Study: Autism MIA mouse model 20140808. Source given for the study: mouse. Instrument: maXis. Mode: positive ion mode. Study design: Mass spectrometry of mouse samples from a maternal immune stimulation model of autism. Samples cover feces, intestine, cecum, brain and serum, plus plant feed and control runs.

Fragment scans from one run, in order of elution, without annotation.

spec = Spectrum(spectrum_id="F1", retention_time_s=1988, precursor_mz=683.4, data={133.7: 0.295, 155.1: 0.213, 159.0: 0.217, 177.1: 0.193, 195.1: 0.208, 284.3: 0.222, 313.2: 0.222, 508.0: 0.275, 508.1: 0.261, 549.3: 0.217, 591.2: 0.232, 617.7: 0.232, 632.4: 0.208, 642.3: 0.217, 680.9: 0.285, 683.4: 0.208, 683.4: 1.000, 683.8: 0.333})

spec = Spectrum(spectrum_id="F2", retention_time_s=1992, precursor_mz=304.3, data={101.3: 0.545, 142.8: 0.556, 187.6: 0.545, 202.9: 0.616, 203.6: 0.525, 222.1: 0.535, 225.5: 0.576, 231.7: 0.626, 239.2: 0.626, 243.1: 0.596, 245.1: 0.556, 250.7: 0.748, 251.6: 0.596, 254.0: 0.515, 293.7: 0.545, 296.2: 0.525, 304.3: 1.000, 304.3: 0.596})

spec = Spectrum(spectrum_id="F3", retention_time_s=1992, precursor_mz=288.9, data={163.1: 0.727, 172.1: 0.772, 174.9: 0.666, 176.9: 0.697, 184.2: 0.636, 195.4: 0.849, 202.4: 0.969, 206.5: 0.788, 220.9: 0.591, 232.9: 0.666, 243.5: 0.833, 245.6: 1.000, 246.3: 0.621, 247.7: 0.849, 248.7: 0.879, 278.1: 0.666, 286.9: 0.636, 289.3: 0.621})

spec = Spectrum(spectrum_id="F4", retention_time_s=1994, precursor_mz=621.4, data={155.1: 0.546, 255.2: 0.336, 279.1: 0.445, 303.1: 0.319, 381.3: 0.311, 388.5: 0.336, 394.2: 0.420, 416.4: 0.454, 432.0: 0.395, 479.3: 0.336, 525.0: 0.336, 533.8: 0.479, 555.8: 0.378, 558.3: 0.370, 617.9: 0.496, 618.3: 0.353, 619.1: 0.311, 621.4: 1.000})

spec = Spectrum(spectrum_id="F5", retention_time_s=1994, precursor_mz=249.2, data={128.5: 0.294, 136.1: 0.317, 176.6: 0.311, 185.6: 0.311, 194.1: 0.378, 196.2: 0.317, 196.5: 0.317, 203.1: 0.855, 203.6: 0.300, 203.7: 0.372, 207.3: 0.333, 208.1: 0.317, 212.1: 1.000, 212.6: 0.533, 221.1: 0.878, 221.6: 0.306, 235.9: 0.333, 249.2: 0.322})

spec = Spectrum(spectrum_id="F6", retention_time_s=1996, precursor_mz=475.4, data={62.1: 0.811, 137.0: 0.824, 220.9: 0.595, 249.2: 0.662, 280.1: 0.771, 308.8: 0.729, 313.1: 0.729, 347.9: 1.000, 377.2: 0.662, 379.0: 0.608, 401.1: 0.595, 425.0: 0.635, 431.3: 0.595, 434.8: 0.946, 455.8: 0.771, 457.4: 0.648, 475.3: 0.703, 475.4: 0.933})

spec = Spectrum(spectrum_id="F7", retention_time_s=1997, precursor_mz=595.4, data={104.4: 0.246, 163.8: 0.237, 202.1: 0.288, 221.2: 0.307, 229.0: 0.200, 293.8: 0.209, 309.2: 0.256, 411.2: 0.237, 469.2: 0.307, 473.0: 0.205, 495.4: 0.223, 496.3: 0.260, 543.7: 0.284, 548.8: 0.246, 573.3: 0.279, 593.4: 0.270, 595.2: 0.214, 595.4: 1.000})

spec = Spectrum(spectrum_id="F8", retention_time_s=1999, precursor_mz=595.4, data={141.0: 0.188, 155.1: 0.201, 166.1: 0.161, 209.1: 0.194, 221.1: 0.164, 283.3: 0.171, 283.3: 0.174, 319.2: 0.181, 321.3: 0.168, 353.3: 0.168, 354.3: 0.184, 392.8: 0.168, 541.3: 0.197, 565.8: 0.188, 592.0: 0.161, 593.3: 0.158, 595.4: 1.000, 595.6: 0.164})

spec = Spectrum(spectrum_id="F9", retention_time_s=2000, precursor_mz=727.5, data={105.2: 0.229, 208.9: 0.312, 227.1: 0.274, 240.7: 0.274, 241.2: 0.255, 277.2: 0.255, 291.1: 0.242, 307.3: 0.255, 324.9: 0.248, 407.3: 0.248, 469.3: 0.248, 481.8: 0.280, 519.8: 0.408, 543.3: 0.306, 595.4: 0.363, 702.8: 0.280, 724.9: 0.293, 727.5: 1.000})

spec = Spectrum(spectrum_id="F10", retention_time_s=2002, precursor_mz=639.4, data={111.1: 0.327, 124.1: 0.274, 133.1: 0.250, 166.1: 0.293, 241.9: 0.245, 255.2: 0.317, 287.2: 0.250, 311.3: 0.442, 322.9: 0.260, 323.8: 0.236, 466.8: 0.231, 515.8: 0.289, 558.8: 0.260, 575.3: 0.240, 576.3: 0.236, 637.4: 0.375, 639.2: 0.298, 639.4: 1.000})

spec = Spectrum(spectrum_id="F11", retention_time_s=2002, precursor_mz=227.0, data={124.5: 0.527, 175.1: 0.575, 176.1: 0.465, 185.1: 0.449, 186.1: 0.527, 193.0: 0.433, 194.6: 0.386, 203.1: 0.771, 203.6: 0.520, 211.1: 0.409, 212.1: 0.732, 212.2: 0.409, 213.1: 0.425, 221.2: 1.000, 221.7: 0.449, 222.7: 0.433, 223.1: 0.409, 223.7: 0.472})

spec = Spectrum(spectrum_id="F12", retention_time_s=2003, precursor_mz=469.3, data={170.1: 0.209, 171.8: 0.219, 240.8: 0.243, 253.1: 0.243, 259.1: 0.427, 281.1: 0.204, 320.2: 0.223, 336.3: 0.228, 340.9: 0.228, 366.1: 0.306, 421.0: 0.311, 422.8: 0.238, 427.1: 0.374, 429.5: 0.267, 438.8: 0.223, 466.3: 0.272, 469.3: 1.000, 469.4: 0.311})

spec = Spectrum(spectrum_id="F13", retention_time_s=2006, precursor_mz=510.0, data={124.1: 0.245, 172.1: 0.227, 207.1: 0.241, 311.3: 0.245, 342.9: 0.241, 371.8: 0.287, 445.2: 0.222, 460.0: 0.278, 467.7: 0.222, 469.3: 0.412, 469.3: 0.264, 485.7: 0.236, 491.6: 0.241, 507.3: 1.000, 507.6: 0.454, 507.8: 0.616, 508.0: 0.245, 508.3: 0.523})

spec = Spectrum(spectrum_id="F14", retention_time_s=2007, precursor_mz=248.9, data={115.0: 0.299, 160.0: 0.386, 168.0: 0.304, 169.1: 0.304, 172.0: 0.304, 173.8: 0.342, 194.1: 0.587, 194.6: 0.429, 203.1: 0.332, 203.7: 0.326, 204.1: 0.348, 211.2: 0.348, 212.1: 1.000, 212.2: 0.337, 214.6: 0.489, 215.2: 0.342, 221.1: 0.783, 222.2: 0.321})

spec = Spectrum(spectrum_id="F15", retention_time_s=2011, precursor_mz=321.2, data={159.1: 0.327, 171.0: 0.353, 180.5: 0.367, 226.1: 0.400, 241.9: 0.373, 260.1: 0.487, 263.2: 0.407, 265.2: 0.413, 266.2: 0.420, 275.2: 0.353, 276.1: 0.387, 279.4: 0.347, 282.9: 0.380, 283.6: 0.340, 287.1: 0.633, 291.2: 0.360, 319.2: 0.760, 321.2: 1.000})

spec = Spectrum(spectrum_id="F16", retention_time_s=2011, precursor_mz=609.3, data={110.3: 0.464, 117.1: 0.320, 130.1: 0.416, 218.1: 0.472, 280.9: 0.360, 310.8: 0.424, 358.9: 0.320, 404.8: 0.368, 474.6: 0.320, 525.4: 0.352, 544.2: 0.368, 552.6: 0.336, 564.0: 0.376, 605.4: 0.440, 606.4: 0.408, 607.4: 0.408, 609.0: 0.360, 609.4: 1.000})

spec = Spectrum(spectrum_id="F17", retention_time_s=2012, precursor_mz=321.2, data={69.0: 0.173, 162.1: 0.140, 201.1: 0.147, 214.3: 0.162, 235.2: 0.158, 246.1: 0.232, 253.9: 0.191, 254.1: 0.206, 269.2: 0.169, 278.1: 0.210, 283.4: 0.177, 284.7: 0.173, 290.7: 0.184, 295.4: 0.151, 300.2: 0.184, 302.7: 0.169, 319.2: 0.257, 321.2: 1.000})

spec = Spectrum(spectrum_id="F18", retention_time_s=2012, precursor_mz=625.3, data={137.1: 0.249, 144.1: 0.277, 256.2: 0.311, 265.2: 0.305, 288.9: 0.288, 320.2: 0.277, 330.9: 0.271, 331.2: 0.249, 338.9: 0.339, 342.3: 0.232, 343.2: 0.260, 433.2: 0.384, 537.8: 0.254, 548.8: 0.429, 552.8: 0.260, 622.4: 0.266, 623.5: 0.282, 625.3: 1.000})

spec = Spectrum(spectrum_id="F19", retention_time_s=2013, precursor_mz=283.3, data={111.1: 0.357, 130.1: 0.393, 191.2: 0.357, 203.1: 0.436, 205.0: 0.364, 212.1: 0.336, 239.2: 0.414, 240.1: 0.329, 241.2: 0.443, 242.2: 0.393, 260.8: 0.400, 261.4: 0.464, 261.6: 0.386, 262.1: 0.393, 263.2: 0.393, 280.1: 0.364, 281.3: 1.000, 283.3: 0.529})

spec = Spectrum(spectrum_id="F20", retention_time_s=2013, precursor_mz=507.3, data={72.1: 0.382, 184.9: 0.350, 223.7: 0.415, 225.1: 0.333, 291.2: 0.358, 381.2: 0.406, 406.8: 0.374, 418.3: 0.374, 434.5: 0.439, 442.2: 0.333, 442.2: 0.406, 464.2: 0.480, 469.3: 0.350, 501.3: 0.325, 504.3: 0.317, 505.3: 0.342, 507.3: 1.000, 507.6: 0.463})

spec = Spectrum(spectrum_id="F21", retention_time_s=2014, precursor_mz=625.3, data={103.4: 0.379, 230.1: 0.262, 243.7: 0.262, 288.9: 0.303, 347.2: 0.352, 397.1: 0.276, 433.2: 0.269, 473.2: 0.303, 512.8: 0.276, 560.8: 0.290, 560.8: 0.310, 567.7: 0.283, 595.3: 0.290, 603.4: 0.276, 603.7: 0.317, 608.4: 0.303, 625.3: 1.000, 625.4: 0.303})

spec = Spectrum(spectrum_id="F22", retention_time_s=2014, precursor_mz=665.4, data={227.0: 0.262, 259.2: 0.475, 270.4: 0.257, 283.3: 0.219, 287.7: 0.295, 288.9: 0.208, 312.3: 0.224, 440.3: 0.262, 486.8: 0.240, 489.3: 0.240, 493.1: 0.333, 553.3: 0.301, 626.8: 0.251, 645.7: 0.224, 662.4: 0.246, 663.5: 0.240, 663.8: 0.246, 665.4: 1.000})

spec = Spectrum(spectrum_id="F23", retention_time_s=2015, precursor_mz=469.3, data={52.9: 0.318, 85.9: 0.364, 87.4: 0.280, 130.1: 0.364, 259.1: 0.341, 283.0: 0.348, 321.0: 0.295, 389.2: 0.280, 399.2: 0.379, 410.1: 0.356, 429.4: 0.364, 443.2: 0.439, 444.4: 0.280, 448.3: 0.364, 453.9: 0.341, 467.3: 0.394, 469.3: 1.000, 469.4: 0.273})

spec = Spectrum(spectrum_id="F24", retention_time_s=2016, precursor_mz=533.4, data={150.1: 0.185, 257.2: 0.254, 289.8: 0.143, 331.2: 0.175, 359.2: 0.222, 364.1: 0.180, 394.9: 0.148, 438.8: 0.148, 440.2: 0.249, 454.3: 0.138, 488.1: 0.159, 530.4: 0.180, 531.3: 0.228, 533.2: 0.190, 533.3: 0.138, 533.4: 1.000, 533.4: 0.201, 533.6: 0.291})

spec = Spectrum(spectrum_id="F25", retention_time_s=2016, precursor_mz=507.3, data={53.4: 0.735, 296.1: 0.446, 303.0: 0.518, 309.1: 0.723, 316.1: 0.494, 337.3: 0.518, 347.6: 0.446, 367.3: 0.603, 387.3: 0.470, 412.9: 0.518, 414.7: 0.590, 420.9: 0.542, 459.2: 0.458, 466.7: 0.626, 471.3: 0.458, 481.0: 0.675, 505.3: 0.530, 507.3: 1.000})

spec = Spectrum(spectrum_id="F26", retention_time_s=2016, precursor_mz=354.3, data={46.9: 0.351, 48.0: 0.372, 96.1: 0.473, 253.1: 0.419, 275.9: 0.338, 280.7: 0.351, 281.6: 0.344, 310.1: 0.419, 313.3: 0.581, 313.9: 0.344, 314.0: 0.412, 316.2: 0.412, 331.3: 1.000, 331.7: 0.338, 332.3: 0.392, 354.1: 0.344, 354.3: 0.344, 354.4: 0.527})

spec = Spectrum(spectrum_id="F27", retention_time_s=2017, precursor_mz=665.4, data={101.4: 0.227, 177.1: 0.313, 184.1: 0.232, 227.2: 0.249, 301.2: 0.249, 311.3: 0.384, 312.3: 0.276, 359.2: 0.270, 439.2: 0.227, 490.8: 0.216, 491.2: 0.232, 620.7: 0.216, 654.6: 0.249, 661.4: 0.222, 662.4: 0.330, 662.5: 0.238, 663.0: 0.232, 665.4: 1.000})

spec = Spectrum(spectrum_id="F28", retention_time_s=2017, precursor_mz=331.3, data={98.1: 0.628, 203.1: 0.700, 240.3: 0.643, 246.1: 0.657, 253.6: 0.671, 279.9: 0.729, 282.6: 0.743, 295.4: 0.686, 297.6: 0.614, 301.1: 0.929, 306.9: 0.628, 309.1: 1.000, 311.2: 0.843, 314.7: 0.800, 317.3: 0.671, 329.2: 0.628, 331.0: 0.614, 331.3: 0.686})

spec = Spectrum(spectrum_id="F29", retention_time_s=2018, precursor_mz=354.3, data={78.5: 0.288, 97.0: 0.528, 157.1: 0.313, 175.2: 0.313, 186.9: 0.313, 188.1: 0.325, 197.1: 0.313, 216.9: 0.288, 271.1: 0.344, 280.1: 0.331, 298.4: 0.307, 302.6: 0.356, 313.1: 0.294, 323.2: 0.319, 331.3: 0.816, 346.2: 0.307, 354.3: 1.000, 354.4: 0.497})

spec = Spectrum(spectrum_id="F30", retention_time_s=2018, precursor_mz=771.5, data={180.0: 0.286, 419.2: 0.279, 420.2: 0.379, 596.5: 0.257, 613.3: 0.407, 653.3: 0.371, 693.2: 0.322, 700.9: 0.257, 703.7: 0.293, 706.7: 0.271, 707.4: 0.257, 738.7: 0.250, 739.9: 0.314, 742.4: 0.329, 768.5: 0.286, 769.9: 0.286, 771.5: 1.000, 771.6: 0.307})

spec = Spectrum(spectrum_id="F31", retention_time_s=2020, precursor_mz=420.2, data={86.8: 0.677, 219.2: 0.800, 249.0: 0.923, 266.1: 0.800, 281.1: 0.646, 293.6: 0.646, 306.3: 0.707, 318.1: 0.784, 321.2: 0.784, 340.2: 0.661, 347.9: 0.754, 371.1: 0.862, 392.3: 0.738, 418.3: 1.000, 419.9: 0.738, 420.2: 0.877, 420.2: 0.661, 420.3: 0.892})

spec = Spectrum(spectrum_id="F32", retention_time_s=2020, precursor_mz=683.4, data={82.6: 0.177, 194.1: 0.185, 212.2: 0.172, 225.1: 0.181, 227.1: 0.210, 227.2: 0.378, 237.8: 0.198, 301.8: 0.240, 319.2: 0.181, 320.9: 0.185, 335.2: 0.223, 363.1: 0.177, 450.7: 0.210, 645.8: 0.227, 646.4: 0.206, 658.1: 0.231, 659.9: 0.181, 683.4: 1.000})

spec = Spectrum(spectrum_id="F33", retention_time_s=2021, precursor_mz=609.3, data={215.1: 0.220, 249.0: 0.220, 277.1: 0.274, 292.9: 0.232, 302.4: 0.357, 308.9: 0.256, 465.2: 0.339, 516.8: 0.303, 535.9: 0.226, 573.9: 0.339, 586.5: 0.262, 590.4: 0.351, 594.0: 0.268, 606.3: 0.256, 606.4: 0.232, 606.5: 0.274, 607.4: 0.250, 609.3: 1.000})

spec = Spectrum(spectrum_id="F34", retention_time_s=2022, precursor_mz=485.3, data={115.1: 0.452, 130.0: 0.325, 133.1: 0.428, 156.5: 0.302, 284.9: 0.317, 288.9: 0.325, 333.4: 0.317, 341.3: 0.381, 350.4: 0.325, 417.9: 0.389, 430.2: 0.397, 438.8: 0.333, 446.4: 0.413, 464.3: 0.317, 482.3: 0.302, 483.3: 0.405, 485.2: 0.325, 485.3: 1.000})

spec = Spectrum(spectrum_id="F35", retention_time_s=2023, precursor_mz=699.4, data={124.5: 0.340, 220.9: 0.299, 253.0: 0.306, 291.1: 0.326, 415.3: 0.265, 504.2: 0.333, 536.2: 0.381, 574.4: 0.265, 622.7: 0.286, 654.6: 0.259, 657.1: 0.286, 657.3: 0.265, 658.1: 0.292, 658.3: 0.272, 662.4: 0.333, 666.5: 0.299, 695.4: 0.326, 697.4: 1.000})

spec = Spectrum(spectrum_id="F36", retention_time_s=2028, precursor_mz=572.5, data={231.6: 0.558, 244.7: 0.490, 270.3: 1.000, 291.2: 0.442, 301.9: 0.442, 304.9: 0.414, 375.2: 0.414, 416.0: 0.548, 424.8: 0.423, 452.0: 0.442, 526.3: 0.433, 528.0: 0.461, 530.4: 0.404, 548.2: 0.414, 569.8: 0.481, 570.3: 0.817, 572.3: 0.471, 572.5: 0.625})

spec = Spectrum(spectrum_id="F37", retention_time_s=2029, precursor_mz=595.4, data={166.1: 0.490, 226.3: 0.274, 227.2: 0.333, 372.2: 0.301, 411.9: 0.301, 431.1: 0.294, 506.8: 0.307, 519.3: 0.359, 552.7: 0.281, 560.2: 0.386, 562.3: 0.327, 567.7: 0.274, 573.7: 0.373, 578.7: 0.307, 584.9: 0.301, 592.3: 0.314, 595.4: 1.000, 595.5: 0.281})

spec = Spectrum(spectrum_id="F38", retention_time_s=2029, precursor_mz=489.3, data={170.6: 0.350, 197.1: 0.321, 212.0: 0.350, 227.2: 0.328, 237.0: 0.394, 288.9: 0.372, 367.9: 0.307, 374.2: 0.394, 401.3: 0.431, 406.0: 0.380, 418.9: 0.321, 427.8: 0.380, 452.8: 0.409, 466.1: 0.350, 466.2: 0.321, 472.0: 0.336, 487.4: 0.394, 489.3: 1.000})

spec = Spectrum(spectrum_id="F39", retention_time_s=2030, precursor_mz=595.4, data={92.2: 0.140, 186.1: 0.134, 200.1: 0.122, 223.2: 0.125, 271.0: 0.157, 287.2: 0.134, 296.7: 0.154, 307.3: 0.120, 325.0: 0.120, 404.0: 0.120, 431.0: 0.140, 441.4: 0.128, 502.3: 0.162, 514.2: 0.128, 559.3: 0.125, 593.4: 0.120, 595.2: 0.125, 595.4: 1.000})

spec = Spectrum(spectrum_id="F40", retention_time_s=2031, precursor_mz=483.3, data={87.7: 0.614, 277.1: 0.771, 321.2: 0.729, 327.2: 0.557, 359.2: 0.628, 372.6: 0.529, 401.8: 0.543, 420.9: 0.628, 426.7: 0.872, 441.2: 0.543, 463.1: 0.543, 479.8: 0.628, 481.2: 0.628, 481.3: 0.628, 481.3: 0.814, 481.4: 0.557, 483.3: 0.786, 483.3: 1.000})

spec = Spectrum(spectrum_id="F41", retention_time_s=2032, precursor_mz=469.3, data={75.5: 0.342, 293.2: 0.350, 385.1: 0.342, 388.9: 0.415, 425.8: 0.455, 439.2: 0.488, 446.2: 0.358, 446.3: 0.366, 447.0: 0.406, 449.2: 0.342, 449.2: 0.350, 459.6: 0.358, 467.1: 0.342, 467.3: 0.382, 469.3: 0.618, 469.3: 1.000, 469.3: 0.350, 469.3: 0.366})

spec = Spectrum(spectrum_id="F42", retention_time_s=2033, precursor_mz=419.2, data={129.1: 0.400, 152.6: 0.348, 216.5: 0.316, 230.1: 0.342, 295.2: 0.348, 302.5: 0.284, 316.7: 0.381, 334.9: 0.290, 337.3: 0.348, 361.9: 0.419, 387.0: 0.329, 389.6: 0.374, 397.6: 0.355, 400.8: 0.432, 409.2: 0.290, 419.2: 1.000, 419.2: 0.471, 419.3: 0.297})

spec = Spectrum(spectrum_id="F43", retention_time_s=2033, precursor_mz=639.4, data={122.7: 0.306, 155.1: 0.294, 199.1: 0.311, 250.5: 0.289, 271.2: 0.322, 279.8: 0.378, 283.3: 0.294, 312.3: 0.250, 476.2: 0.256, 476.8: 0.239, 537.1: 0.272, 598.1: 0.256, 606.4: 0.428, 622.6: 0.250, 635.5: 0.300, 637.9: 0.244, 639.4: 1.000, 639.5: 0.311})

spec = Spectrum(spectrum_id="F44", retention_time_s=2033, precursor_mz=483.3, data={227.0: 0.163, 315.2: 0.213, 319.3: 0.159, 345.2: 0.172, 384.8: 0.255, 390.9: 0.151, 411.2: 0.151, 412.2: 0.226, 423.2: 0.167, 438.3: 0.151, 446.8: 0.176, 450.5: 0.234, 453.1: 0.234, 461.3: 0.151, 464.3: 0.193, 481.2: 0.180, 481.3: 0.251, 483.3: 1.000})

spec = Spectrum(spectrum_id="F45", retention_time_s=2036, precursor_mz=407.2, data={122.2: 0.185, 187.1: 0.157, 189.9: 0.182, 215.6: 0.163, 216.9: 0.172, 251.2: 0.169, 254.6: 0.235, 265.2: 0.172, 281.9: 0.176, 309.2: 0.157, 310.0: 0.210, 347.2: 0.191, 351.2: 0.157, 358.3: 0.154, 360.8: 0.223, 390.3: 0.160, 395.8: 0.166, 407.2: 1.000})

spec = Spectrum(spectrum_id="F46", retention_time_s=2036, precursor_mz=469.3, data={100.0: 0.315, 189.0: 0.352, 207.0: 0.249, 251.0: 0.345, 253.3: 0.230, 329.2: 0.309, 367.3: 0.273, 395.9: 0.291, 407.2: 0.212, 412.3: 0.291, 426.8: 0.303, 429.0: 0.285, 445.0: 0.273, 446.8: 0.309, 447.4: 0.255, 466.3: 0.230, 467.1: 0.212, 469.3: 1.000})

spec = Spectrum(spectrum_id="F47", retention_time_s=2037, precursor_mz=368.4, data={104.0: 0.232, 135.1: 0.216, 155.1: 0.208, 197.2: 0.203, 225.1: 0.220, 242.2: 0.212, 300.1: 0.228, 307.1: 0.232, 315.5: 0.216, 330.7: 0.216, 332.2: 0.212, 334.7: 0.241, 335.7: 0.266, 345.9: 0.220, 347.8: 0.212, 368.2: 0.237, 368.4: 1.000, 368.8: 0.220})

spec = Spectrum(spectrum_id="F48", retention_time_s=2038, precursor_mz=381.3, data={133.1: 1.000, 213.0: 0.333, 217.2: 0.383, 218.2: 0.375, 270.6: 0.425, 287.1: 0.392, 295.2: 0.342, 311.2: 0.325, 313.2: 0.367, 316.2: 0.392, 326.2: 0.383, 359.0: 0.475, 361.3: 0.375, 368.8: 0.342, 379.3: 0.358, 381.3: 0.375, 381.3: 0.350, 381.3: 0.375})

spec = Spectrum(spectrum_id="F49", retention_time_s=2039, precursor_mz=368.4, data={103.4: 0.346, 108.0: 0.232, 109.1: 0.211, 136.6: 0.211, 183.2: 0.254, 221.2: 0.232, 251.1: 0.281, 316.2: 0.237, 323.1: 0.215, 325.1: 0.224, 328.8: 0.303, 338.7: 0.232, 347.1: 0.246, 350.9: 0.215, 351.8: 0.237, 366.2: 0.228, 368.4: 1.000, 368.6: 0.219})

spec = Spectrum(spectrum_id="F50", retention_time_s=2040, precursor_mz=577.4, data={56.7: 0.174, 177.1: 0.181, 215.0: 0.203, 221.4: 0.261, 321.1: 0.235, 341.2: 0.170, 349.2: 0.163, 395.5: 0.210, 548.1: 0.170, 548.4: 0.181, 570.0: 0.156, 573.9: 0.359, 574.3: 0.167, 574.6: 0.196, 575.4: 0.185, 575.7: 0.181, 577.4: 1.000, 577.5: 0.181})

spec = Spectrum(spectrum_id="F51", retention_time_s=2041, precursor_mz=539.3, data={188.1: 0.688, 231.0: 0.787, 310.7: 0.918, 348.9: 0.688, 398.8: 0.853, 407.2: 0.787, 425.7: 0.935, 473.2: 0.721, 475.8: 0.738, 485.3: 0.754, 489.5: 0.853, 489.5: 0.688, 498.5: 0.836, 510.0: 0.771, 510.5: 0.721, 515.2: 0.820, 515.4: 1.000, 516.5: 0.705})

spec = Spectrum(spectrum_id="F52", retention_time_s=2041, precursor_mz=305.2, data={92.1: 0.252, 105.1: 0.333, 119.1: 0.318, 139.0: 0.258, 185.1: 0.278, 205.1: 0.298, 226.7: 0.273, 239.1: 0.278, 249.1: 0.263, 259.1: 0.293, 273.4: 0.263, 283.2: 0.252, 284.2: 0.263, 289.2: 0.384, 289.6: 0.288, 305.2: 0.258, 305.2: 1.000, 305.3: 0.505})

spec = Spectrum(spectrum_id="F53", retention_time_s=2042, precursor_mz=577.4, data={118.9: 0.180, 123.1: 0.378, 150.2: 0.140, 226.1: 0.151, 358.3: 0.180, 369.3: 0.162, 402.2: 0.151, 443.8: 0.158, 460.8: 0.166, 460.8: 0.155, 479.3: 0.140, 510.8: 0.216, 552.8: 0.194, 566.1: 0.155, 574.3: 0.327, 574.9: 0.144, 575.3: 0.237, 577.4: 1.000})

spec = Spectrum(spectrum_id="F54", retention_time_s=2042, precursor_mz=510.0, data={133.1: 0.401, 157.9: 0.279, 209.1: 0.347, 290.9: 0.367, 304.9: 0.320, 341.3: 0.326, 365.0: 0.279, 380.7: 0.483, 442.9: 0.286, 460.9: 0.395, 470.3: 0.279, 472.7: 0.299, 474.8: 0.299, 496.3: 0.449, 507.3: 0.789, 508.3: 1.000, 508.4: 0.401, 509.8: 0.354})

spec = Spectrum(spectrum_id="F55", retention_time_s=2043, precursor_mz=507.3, data={61.6: 0.214, 73.0: 0.177, 110.0: 0.156, 193.4: 0.201, 211.1: 0.180, 225.0: 0.142, 235.1: 0.149, 336.7: 0.180, 363.7: 0.190, 422.8: 0.170, 422.8: 0.173, 450.5: 0.183, 460.8: 0.177, 461.2: 0.225, 469.3: 0.260, 501.0: 0.163, 504.4: 0.145, 507.3: 1.000})

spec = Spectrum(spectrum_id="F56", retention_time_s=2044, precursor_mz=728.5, data={419.2: 0.338, 432.2: 0.323, 435.2: 0.323, 441.3: 0.369, 447.3: 0.377, 592.0: 0.316, 597.7: 0.354, 640.4: 0.331, 670.7: 0.323, 673.1: 0.408, 679.8: 0.323, 679.9: 0.423, 695.4: 0.354, 695.8: 0.346, 725.5: 0.662, 726.5: 0.331, 728.4: 0.377, 728.5: 1.000})

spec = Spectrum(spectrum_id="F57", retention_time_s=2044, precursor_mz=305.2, data={113.7: 0.500, 121.1: 0.490, 161.4: 0.480, 182.7: 0.480, 205.0: 0.520, 230.1: 0.578, 232.1: 0.559, 241.5: 0.431, 250.9: 0.529, 253.9: 0.402, 266.9: 0.441, 273.7: 0.598, 279.2: 0.402, 282.7: 0.490, 303.2: 0.843, 305.2: 0.843, 305.2: 0.490, 305.3: 1.000})

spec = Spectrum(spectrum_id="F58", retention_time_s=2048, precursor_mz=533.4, data={181.0: 0.192, 183.0: 0.183, 265.2: 0.183, 340.4: 0.192, 347.4: 0.218, 404.3: 0.214, 496.2: 0.188, 496.3: 0.205, 499.5: 0.201, 508.6: 0.188, 510.0: 0.192, 511.0: 0.227, 522.1: 0.253, 528.5: 0.201, 530.4: 0.223, 531.8: 0.205, 533.4: 1.000, 533.6: 0.240})

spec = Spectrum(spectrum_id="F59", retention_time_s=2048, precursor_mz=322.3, data={105.4: 0.443, 131.2: 0.409, 166.6: 0.400, 180.2: 0.513, 209.1: 0.539, 223.0: 0.391, 234.1: 0.400, 251.1: 0.574, 260.2: 0.417, 262.7: 0.400, 262.9: 0.478, 276.0: 0.478, 287.1: 0.609, 288.7: 0.583, 297.7: 0.461, 301.6: 0.409, 320.3: 0.513, 322.3: 1.000})

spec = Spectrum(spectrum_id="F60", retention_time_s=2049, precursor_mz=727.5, data={226.9: 0.187, 265.2: 0.229, 354.3: 0.182, 412.8: 0.215, 419.2: 0.182, 428.0: 0.248, 512.2: 0.210, 527.3: 0.173, 547.3: 0.257, 663.8: 0.206, 664.7: 0.192, 667.2: 0.182, 675.7: 0.238, 682.3: 0.192, 725.9: 0.178, 727.2: 0.238, 727.5: 1.000, 727.5: 0.196})

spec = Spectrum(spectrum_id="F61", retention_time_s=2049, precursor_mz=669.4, data={255.2: 0.179, 266.0: 0.228, 313.3: 0.159, 322.3: 0.191, 333.5: 0.191, 371.2: 0.244, 410.6: 0.179, 413.1: 0.232, 493.3: 0.207, 529.3: 0.167, 609.3: 0.171, 636.4: 0.175, 638.0: 0.167, 638.8: 0.171, 648.4: 0.163, 666.4: 0.175, 669.4: 1.000, 669.5: 0.179})

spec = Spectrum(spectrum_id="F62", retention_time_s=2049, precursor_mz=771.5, data={213.1: 0.242, 225.9: 0.242, 321.2: 0.206, 322.3: 0.258, 350.9: 0.227, 358.5: 0.232, 407.2: 0.242, 450.3: 0.253, 552.0: 0.232, 686.9: 0.211, 704.0: 0.253, 722.9: 0.232, 748.9: 0.247, 752.5: 0.217, 771.2: 0.232, 771.3: 0.217, 771.5: 1.000, 771.6: 0.253})

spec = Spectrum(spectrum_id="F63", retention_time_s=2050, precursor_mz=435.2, data={56.0: 0.406, 58.9: 0.318, 117.0: 0.304, 173.0: 0.392, 178.9: 0.311, 225.1: 0.270, 280.2: 0.338, 345.1: 0.297, 371.0: 0.372, 387.6: 0.284, 403.0: 0.270, 409.3: 0.331, 412.8: 0.432, 412.8: 0.358, 419.3: 0.324, 433.3: 0.500, 435.2: 1.000, 435.3: 0.351})

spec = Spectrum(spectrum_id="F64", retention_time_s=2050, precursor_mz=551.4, data={154.1: 0.235, 177.6: 0.323, 191.0: 0.247, 234.0: 0.247, 243.2: 0.282, 287.1: 0.224, 448.5: 0.294, 460.8: 0.253, 505.9: 0.300, 516.1: 0.365, 516.8: 0.259, 517.8: 0.312, 519.5: 0.300, 526.5: 0.329, 548.3: 0.276, 548.4: 0.365, 551.3: 1.000, 551.7: 0.235})

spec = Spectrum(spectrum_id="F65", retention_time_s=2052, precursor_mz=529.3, data={107.1: 0.519, 227.2: 0.433, 254.9: 0.519, 298.6: 0.471, 300.9: 0.461, 301.3: 0.423, 391.9: 0.414, 450.4: 0.529, 465.8: 0.577, 495.8: 0.461, 508.3: 0.577, 511.4: 0.433, 517.3: 0.577, 527.0: 0.442, 527.3: 0.567, 529.0: 0.481, 529.3: 1.000, 529.3: 0.442})

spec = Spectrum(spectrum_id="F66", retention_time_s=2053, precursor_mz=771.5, data={281.2: 0.222, 322.3: 0.228, 343.9: 0.240, 419.2: 0.266, 426.3: 0.247, 469.3: 0.240, 520.8: 0.253, 540.2: 0.253, 560.7: 0.335, 564.3: 0.285, 599.9: 0.279, 630.1: 0.316, 661.2: 0.228, 708.8: 0.285, 738.4: 0.253, 767.5: 0.253, 771.5: 1.000, 771.6: 0.228})

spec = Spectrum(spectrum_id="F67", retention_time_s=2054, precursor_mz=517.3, data={206.6: 0.730, 295.0: 0.762, 342.2: 0.841, 347.1: 0.810, 418.9: 0.825, 451.0: 0.730, 455.2: 0.714, 459.2: 1.000, 476.8: 0.714, 481.1: 0.714, 503.9: 0.793, 507.5: 0.793, 514.6: 0.762, 514.8: 0.714, 515.3: 0.762, 515.4: 0.920, 515.5: 0.920, 517.3: 0.984})

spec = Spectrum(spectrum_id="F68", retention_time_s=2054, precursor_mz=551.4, data={118.0: 0.204, 166.1: 0.273, 231.0: 0.213, 298.4: 0.204, 319.2: 0.208, 371.9: 0.213, 435.4: 0.222, 465.9: 0.222, 492.0: 0.278, 498.5: 0.227, 526.5: 0.231, 527.0: 0.278, 527.7: 0.227, 528.5: 0.273, 537.0: 0.250, 548.3: 0.435, 551.3: 1.000, 551.6: 0.278})

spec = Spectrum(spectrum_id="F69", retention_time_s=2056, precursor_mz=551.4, data={146.1: 0.276, 159.0: 0.304, 166.1: 0.332, 182.1: 0.287, 215.1: 0.276, 259.1: 0.271, 331.7: 0.265, 362.2: 0.282, 511.0: 0.293, 527.0: 0.282, 527.5: 0.304, 527.8: 0.265, 529.3: 0.348, 532.6: 0.354, 548.4: 0.403, 549.4: 0.287, 551.4: 1.000, 551.6: 0.470})

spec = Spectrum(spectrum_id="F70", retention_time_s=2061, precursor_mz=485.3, data={161.9: 0.309, 165.1: 0.352, 221.9: 0.290, 229.2: 0.340, 266.0: 0.284, 303.8: 0.302, 309.6: 0.284, 327.2: 0.370, 328.3: 0.271, 329.2: 0.290, 377.8: 0.321, 391.2: 0.253, 419.2: 0.376, 421.2: 0.265, 437.2: 0.259, 441.3: 0.271, 485.3: 1.000, 485.4: 0.265})

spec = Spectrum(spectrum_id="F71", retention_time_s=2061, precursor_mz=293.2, data={95.0: 0.451, 129.9: 0.271, 159.0: 0.271, 211.0: 0.344, 212.1: 0.312, 213.1: 0.549, 255.1: 0.287, 257.1: 0.328, 267.9: 0.303, 269.9: 0.524, 277.2: 0.377, 280.6: 0.377, 282.6: 0.524, 290.1: 0.279, 291.2: 0.353, 291.3: 0.344, 293.2: 1.000, 293.2: 0.312})

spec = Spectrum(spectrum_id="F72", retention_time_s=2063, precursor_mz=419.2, data={144.1: 0.197, 158.1: 0.145, 305.2: 0.148, 307.3: 0.172, 336.2: 0.172, 360.3: 0.186, 370.9: 0.148, 387.3: 0.190, 388.3: 0.176, 390.5: 0.166, 397.2: 0.166, 399.8: 0.155, 404.3: 0.214, 416.8: 0.152, 419.2: 1.000, 419.2: 0.517, 419.4: 0.152, 419.5: 0.193})

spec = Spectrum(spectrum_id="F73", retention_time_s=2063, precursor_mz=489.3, data={222.9: 0.092, 225.1: 0.125, 305.2: 0.109, 332.2: 0.092, 338.3: 0.102, 339.7: 0.111, 353.2: 0.113, 365.3: 0.092, 391.5: 0.115, 416.2: 0.109, 470.0: 0.102, 470.2: 0.129, 486.3: 0.097, 486.5: 0.099, 486.8: 0.171, 487.3: 0.113, 487.3: 0.099, 489.3: 1.000})

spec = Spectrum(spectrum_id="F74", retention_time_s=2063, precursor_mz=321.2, data={120.6: 0.333, 121.6: 0.271, 143.0: 0.271, 148.2: 0.284, 152.1: 0.327, 170.4: 0.315, 199.1: 0.271, 258.6: 0.290, 275.2: 0.364, 279.2: 0.290, 287.7: 0.327, 288.1: 0.278, 296.7: 0.327, 299.4: 0.290, 315.1: 0.265, 319.2: 1.000, 321.1: 0.302, 321.2: 0.679})
